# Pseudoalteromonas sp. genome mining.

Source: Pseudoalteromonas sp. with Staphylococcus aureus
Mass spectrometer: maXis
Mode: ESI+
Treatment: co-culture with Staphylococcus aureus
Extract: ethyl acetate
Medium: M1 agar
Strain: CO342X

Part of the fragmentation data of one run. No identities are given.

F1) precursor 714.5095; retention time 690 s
|m/z|relative abundance|
|:-:|:-:|
|97.0654|0.060|
|99.0782|0.143|
|115.0729|0.247|
|117.0873|0.089|
|146.0921|0.058|
|157.1200|1.000|
|158.1230|0.103|
|175.1271|0.090|
|215.1632|0.229|
|247.1041|0.068|
|273.2079|0.057|
|291.2138|0.058|
|310.1592|0.134|
|311.1706|0.058|
|313.2001|0.055|
|367.2664|0.076|
|425.2141|0.105|
|563.3834|0.054|

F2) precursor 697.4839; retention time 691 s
|m/z|relative abundance|
|:-:|:-:|
|99.0785|0.211|
|115.0725|0.257|
|117.0878|0.263|
|151.0842|0.146|
|157.1206|0.743|
|158.1190|0.090|
|175.1335|0.126|
|215.1620|0.124|
|234.1720|0.117|
|281.1292|0.106|
|365.1863|0.103|
|425.2156|1.000|
|426.2222|0.248|
|621.4134|0.093|
|694.4857|0.106|
|695.3658|0.092|
|695.4389|0.106|
|695.4847|0.153|

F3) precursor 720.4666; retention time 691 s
|m/z|relative abundance|
|:-:|:-:|
|425.2138|1.000|
|426.2189|0.282|

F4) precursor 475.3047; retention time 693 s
|m/z|relative abundance|
|:-:|:-:|
|177.0860|1.000|
|178.0879|0.086|
|193.1159|0.095|
|207.0963|0.234|
|223.1274|0.048|
|253.1371|0.113|
|295.1857|0.048|
|329.1932|0.050|

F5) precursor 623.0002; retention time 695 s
|m/z|relative abundance|
|:-:|:-:|
|288.8694|0.134|
|325.2124|0.176|
|331.9521|0.146|
|393.9691|0.254|
|413.9725|0.169|
|415.9731|0.187|
|455.9862|0.291|
|475.9964|0.320|
|477.9873|0.370|
|505.9361|0.224|
|521.9502|0.368|
|523.9483|0.609|
|524.9533|0.121|
|525.9432|0.217|
|540.0054|1.000|
|541.0104|0.136|
|558.0155|0.380|
|621.0181|0.293|

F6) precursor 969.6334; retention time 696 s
|m/z|relative abundance|
|:-:|:-:|
|117.0888|0.550|
|173.1145|0.211|
|175.1283|0.632|
|233.1702|0.231|
|495.2756|0.201|
|497.3280|0.194|
|511.2916|0.228|
|533.2657|0.368|
|621.0165|0.237|
|623.0068|0.251|
|624.0220|0.231|
|625.0039|0.237|
|964.7423|0.270|
|965.6592|0.305|
|965.7250|0.241|
|966.6538|0.211|
|966.7062|0.279|
|967.6613|1.000|

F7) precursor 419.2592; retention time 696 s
|m/z|relative abundance|
|:-:|:-:|
|127.0323|0.110|
|142.0583|0.106|
|167.0914|0.107|
|171.0582|0.132|
|180.1029|0.099|
|218.1273|0.094|
|291.1630|0.168|
|293.1299|0.278|
|294.1425|0.089|
|308.1539|0.083|
|336.2246|0.139|
|337.2239|0.100|
|373.1773|0.091|
|374.1792|0.095|
|375.1727|0.083|
|381.2821|1.000|
|382.2842|0.254|
|417.2992|0.107|

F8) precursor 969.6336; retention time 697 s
|m/z|relative abundance|
|:-:|:-:|
|117.0851|0.244|
|168.1033|0.217|
|175.1347|0.262|
|180.0889|0.148|
|221.1370|0.155|
|233.1716|0.285|
|291.2243|0.205|
|309.2971|0.191|
|369.3114|0.236|
|522.3364|0.154|
|534.2511|0.215|
|623.0122|0.295|
|625.0140|0.309|
|645.0142|0.164|
|679.4479|0.154|
|743.5083|0.155|
|966.7345|0.172|
|967.6537|1.000|

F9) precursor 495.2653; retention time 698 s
|m/z|relative abundance|
|:-:|:-:|
|122.0591|0.131|
|145.0997|0.147|
|147.1183|0.153|
|157.0995|0.098|
|165.0633|0.135|
|166.0464|0.289|
|183.0749|0.405|
|184.0607|0.121|
|197.1320|0.109|
|229.1547|0.102|
|253.1880|0.110|
|275.1013|0.290|
|293.1085|0.134|
|293.1925|0.113|
|365.2242|0.099|
|459.2633|0.155|
|477.2767|0.498|
|493.2567|1.000|

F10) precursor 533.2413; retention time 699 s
|m/z|relative abundance|
|:-:|:-:|
|181.0983|0.083|
|208.9550|0.098|
|210.9632|0.064|
|390.2374|0.334|
|408.2588|0.064|
|460.2070|0.058|
|471.2660|0.063|
|480.2151|0.073|
|487.2540|0.077|
|489.2743|0.138|
|490.2722|0.098|
|495.3568|0.069|
|497.2306|0.204|
|515.2516|1.000|
|516.2535|0.300|
|531.2717|0.061|
|531.4273|0.058|
|531.4919|0.097|

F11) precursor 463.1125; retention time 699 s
|m/z|relative abundance|
|:-:|:-:|
|207.0310|0.491|
|208.0300|0.094|
|209.0090|0.094|
|209.1273|0.100|
|223.0606|0.612|
|224.0620|0.096|
|225.0415|0.958|
|226.0422|0.284|
|227.0272|0.130|
|266.9967|0.115|
|281.0493|0.763|
|282.0492|0.173|
|283.0420|0.164|
|285.0062|0.207|
|299.0621|1.000|
|300.0599|0.164|
|301.0592|0.091|
|355.0650|0.083|

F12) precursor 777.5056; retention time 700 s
|m/z|relative abundance|
|:-:|:-:|
|115.0738|0.381|
|124.0855|0.477|
|133.0840|0.618|
|146.0944|0.862|
|175.1303|0.758|
|238.9668|0.494|
|252.9815|0.459|
|254.9599|0.734|
|256.9780|0.900|
|270.9942|0.468|
|554.0103|0.512|
|563.3702|0.934|
|621.4231|0.585|
|737.4996|0.421|
|759.5617|0.577|
|774.5178|0.534|
|775.0078|1.000|
|775.5315|0.618|
